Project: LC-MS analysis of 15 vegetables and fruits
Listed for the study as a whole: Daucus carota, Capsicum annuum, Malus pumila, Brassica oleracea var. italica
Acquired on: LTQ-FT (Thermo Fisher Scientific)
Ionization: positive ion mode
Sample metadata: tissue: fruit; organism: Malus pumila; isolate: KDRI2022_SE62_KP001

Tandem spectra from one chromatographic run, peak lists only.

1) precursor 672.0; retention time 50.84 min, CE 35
"mass","RelativeIntensity"
"419.5","39"
"430.6","41"
"509.3","48"
"519.4","34"
"520.5","50"
"548.8","42"
"567.2","100"
"581.3","50"
"608.5","38"
"609.3","32"
"617.3","67"
"653.5","90"
"654.2","42"
"658.3","37"

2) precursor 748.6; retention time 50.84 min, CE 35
"mass","RelativeIntensity"
"211.0","34"
"406.9","23"
"493.2","73"
"554.9","46"
"567.4","27"
"613.8","31"
"677.1","47"
"703.7","85"
"706.5","55"
"716.5","37"
"729.9","100"
"731.1","55"
"733.0","43"
"740.0","54"

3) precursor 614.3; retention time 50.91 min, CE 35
"mass","RelativeIntensity"
"368.9","60"
"452.5","25"
"494.9","35"
"518.8","25"
"520.4","64"
"523.5","38"
"557.0","45"
"565.5","38"
"567.7","41"
"578.3","100"
"591.1","41"
"596.3","94"
"597.3","47"
"605.3","50"

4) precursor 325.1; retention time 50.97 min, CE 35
"mass","RelativeIntensity"
"212.1","3"
"268.1","100"
"269.2","17"
"288.8","7"

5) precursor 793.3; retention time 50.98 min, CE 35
"mass","RelativeIntensity"
"568.1","59"
"613.1","47"
"649.3","92"
"691.1","48"
"692.6","87"
"697.2","45"
"727.3","56"
"738.6","44"
"751.6","46"
"766.6","88"
"770.0","94"
"774.6","70"
"775.6","78"
"788.8","100"

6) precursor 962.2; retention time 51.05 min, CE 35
"mass","RelativeIntensity"
"367.4","15"
"588.5","15"
"710.9","8"
"773.9","56"
"793.1","51"
"836.1","53"
"869.8","10"
"928.0","68"
"935.2","100"
"944.3","66"

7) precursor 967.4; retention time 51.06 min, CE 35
"mass","RelativeIntensity"
"325.4","30"
"401.0","34"
"423.2","8"
"635.3","30"
"721.9","100"
"804.5","46"
"912.1","47"
"918.7","79"
"922.7","76"
"935.2","27"
"944.1","33"
"953.2","32"
"959.0","69"

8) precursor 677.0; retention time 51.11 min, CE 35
"mass","RelativeIntensity"
"286.2","28"
"515.0","56"
"519.9","38"
"587.0","47"
"590.2","71"
"613.6","37"
"616.4","35"
"630.9","31"
"644.4","46"
"645.4","47"
"655.1","56"
"658.6","31"
"659.3","100"
"661.7","29"

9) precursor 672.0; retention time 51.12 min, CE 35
"mass","RelativeIntensity"
"323.2","44"
"324.3","98"
"357.5","38"
"474.1","33"
"475.3","48"
"476.1","50"
"502.0","39"
"519.1","100"
"522.1","33"
"566.4","35"
"623.5","41"
"653.4","74"
"654.4","32"
"657.1","33"

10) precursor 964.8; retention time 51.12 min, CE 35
"mass","RelativeIntensity"
"424.5","51"
"763.1","100"
"866.4","32"

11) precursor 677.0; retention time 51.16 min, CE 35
"mass","RelativeIntensity"
"356.2","38"
"394.4","33"
"395.5","39"
"496.2","36"
"523.4","92"
"547.2","48"
"556.0","39"
"579.7","41"
"587.0","61"
"631.4","36"
"644.4","89"
"645.3","100"
"650.5","45"
"659.4","79"

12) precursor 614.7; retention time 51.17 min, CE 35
"mass","RelativeIntensity"
"283.0","61"
"333.4","51"
"455.0","41"
"477.6","41"
"481.1","45"
"508.7","43"
"534.1","44"
"570.9","44"
"573.1","100"
"579.0","68"
"584.8","54"
"596.2","96"
"597.4","82"
"604.1","62"

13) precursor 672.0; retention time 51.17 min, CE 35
"mass","RelativeIntensity"
"323.3","55"
"389.3","29"
"419.4","37"
"463.1","93"
"474.1","83"
"509.8","38"
"519.3","100"
"549.1","30"
"567.1","69"
"604.8","42"
"615.2","29"
"628.4","32"
"653.3","37"
"659.1","27"

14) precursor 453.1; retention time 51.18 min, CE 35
"mass","RelativeIntensity"
"291.2","100"
"301.2","29"
"313.1","25"
"317.2","6"
"343.2","24"
"434.7","6"
"435.5","12"

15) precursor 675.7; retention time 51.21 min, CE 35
"mass","RelativeIntensity"
"413.1","28"
"465.3","44"
"509.1","34"
"513.0","100"
"522.4","41"
"552.0","31"
"560.7","52"
"589.9","64"
"617.6","44"
"631.7","37"
"639.7","41"
"643.2","28"
"660.4","47"
"667.3","46"

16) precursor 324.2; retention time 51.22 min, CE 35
"mass","RelativeIntensity"
"212.0","3"
"268.1","100"

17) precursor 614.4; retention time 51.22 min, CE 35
"mass","RelativeIntensity"
"352.9","26"
"414.0","34"
"479.3","38"
"493.2","28"
"499.9","60"
"510.0","55"
"515.7","44"
"519.8","43"
"529.2","43"
"547.1","45"
"568.0","30"
"570.5","38"
"595.8","56"
"596.6","100"

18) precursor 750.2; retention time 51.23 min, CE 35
"mass","RelativeIntensity"
"303.1","34"
"361.3","21"
"392.2","27"
"525.2","21"
"602.7","100"
"640.0","39"
"673.6","36"
"682.6","31"
"686.8","31"
"689.6","28"
"703.9","28"
"730.7","74"
"731.9","96"
"732.6","36"

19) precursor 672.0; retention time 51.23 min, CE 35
"mass","RelativeIntensity"
"323.1","72"
"329.3","100"
"369.3","49"
"506.4","52"
"511.4","26"
"519.3","86"
"520.2","44"
"561.6","35"
"567.3","79"
"581.3","46"
"599.9","37"
"625.8","29"
"640.7","32"
"653.2","56"

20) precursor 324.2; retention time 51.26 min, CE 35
"mass","RelativeIntensity"
"212.0","3"
"268.2","100"

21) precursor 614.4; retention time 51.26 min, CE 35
"mass","RelativeIntensity"
"303.1","10"
"349.5","10"
"396.2","20"
"446.2","13"
"500.4","12"
"525.9","18"
"526.5","10"
"568.0","16"
"569.4","12"
"578.7","10"
"596.2","100"
"601.8","16"
"606.0","28"
"614.0","15"

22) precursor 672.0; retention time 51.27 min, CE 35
"mass","RelativeIntensity"
"339.0","31"
"474.3","29"
"479.6","36"
"519.3","100"
"520.5","30"
"526.0","39"
"545.6","44"
"567.0","77"
"567.8","76"
"576.5","28"
"612.1","39"
"627.5","82"
"638.5","35"
"653.5","47"

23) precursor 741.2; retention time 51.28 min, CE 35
"mass","RelativeIntensity"
"301.2","35"
"303.1","24"
"313.3","26"
"437.1","23"
"439.2","46"
"453.2","78"
"463.0","20"
"465.0","28"
"571.0","25"
"573.2","33"
"589.1","100"
"591.1","83"
"599.5","42"
"681.3","17"

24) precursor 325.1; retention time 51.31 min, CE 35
"mass","RelativeIntensity"
"268.2","100"
"269.2","20"
"288.8","7"

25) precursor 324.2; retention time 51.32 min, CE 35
"mass","RelativeIntensity"
"268.1","100"

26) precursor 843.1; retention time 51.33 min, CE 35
"mass","RelativeIntensity"
"341.9","19"
"440.1","23"
"566.2","31"
"645.1","20"
"647.5","16"
"667.6","18"
"679.9","50"
"693.5","38"
"695.0","18"
"705.1","23"
"707.9","34"
"798.6","100"
"825.8","24"
"828.1","23"

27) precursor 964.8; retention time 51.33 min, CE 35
"mass","RelativeIntensity"
"404.4","54"
"502.6","59"
"743.8","83"
"757.1","11"
"767.3","12"
"801.8","47"
"802.4","19"
"815.3","74"
"835.4","12"
"902.0","22"
"943.9","100"
"946.6","61"
"947.2","79"
"956.6","69"

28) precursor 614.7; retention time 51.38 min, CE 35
"mass","RelativeIntensity"
"293.2","37"
"374.1","44"
"387.4","35"
"429.5","41"
"486.1","27"
"500.0","28"
"521.9","79"
"525.4","38"
"539.5","27"
"554.0","31"
"574.3","49"
"581.2","44"
"592.9","56"
"596.3","100"

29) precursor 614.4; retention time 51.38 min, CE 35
"mass","RelativeIntensity"
"457.3","71"
"468.3","47"
"483.0","39"
"487.2","62"
"524.5","42"
"536.9","69"
"540.4","87"
"553.5","38"
"555.5","97"
"563.2","92"
"567.0","53"
"583.9","100"
"597.0","83"
"608.3","70"

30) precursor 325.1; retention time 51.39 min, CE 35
"mass","RelativeIntensity"
"212.1","4"
"268.1","100"
"269.1","18"
"288.8","7"
